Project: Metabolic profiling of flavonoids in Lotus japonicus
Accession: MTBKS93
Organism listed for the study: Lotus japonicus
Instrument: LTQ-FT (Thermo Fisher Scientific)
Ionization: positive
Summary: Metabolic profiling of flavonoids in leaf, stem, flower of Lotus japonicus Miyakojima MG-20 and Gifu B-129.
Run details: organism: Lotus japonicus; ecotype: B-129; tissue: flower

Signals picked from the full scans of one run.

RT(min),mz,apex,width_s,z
26.53,449.1067,5.2e4,5,-
26.55,465.1020,2.5e4,11,1
26.55,277.1392,2.0e4,6,-
26.56,266.2324,2.9e4,7,-
26.58,649.1372,4.9e4,9,-
26.58,313.5777,3.8e4,7,-
26.58,1253.3023,2.8e4,7,1
26.58,932.3534,1.7e4,23,-
26.60,1275.2845,2.7e4,7,1
26.61,378.0349,5.8e4,8,-
26.63,277.1392,2.0e4,7,-
26.66,368.0950,2.6e4,10,-
26.67,363.1395,5.2e4,4,-
26.71,271.1877,2.2e4,7,-
26.71,1101.6550,2.1e4,7,-
26.74,378.0349,5.8e4,9,-
26.74,266.2324,2.9e4,11,-
26.75,1171.2703,2.7e4,12,1
26.75,763.2042,2.0e4,8,-
26.77,741.2231,8.5e4,8,1
26.79,282.0941,3.2e4,3,-
26.80,249.2059,3.6e4,29,-
26.80,271.1877,1.8e4,5,-
26.81,277.1392,2.0e4,10,-
26.81,411.2224,1.9e4,9,-
26.81,399.1646,1.8e4,11,-
26.82,611.2872,2.3e4,8,-
26.83,657.1658,2.9e4,13,1
26.83,550.8481,1.9e4,39,-
26.85,434.2019,3.4e4,9,1
26.86,360.1513,2.3e4,3,-
26.86,378.0348,4.9e4,6,-
26.87,261.1158,3.2e4,3,-
26.87,570.3242,2.3e4,5,-
26.89,439.1583,1.1e5,7,-
26.91,277.1392,1.8e4,4,-
26.92,332.1326,2.6e4,3,-
26.97,376.0379,6.2e4,23,-
26.98,377.0443,6.4e4,3,-
26.98,449.1093,6.0e4,3,-
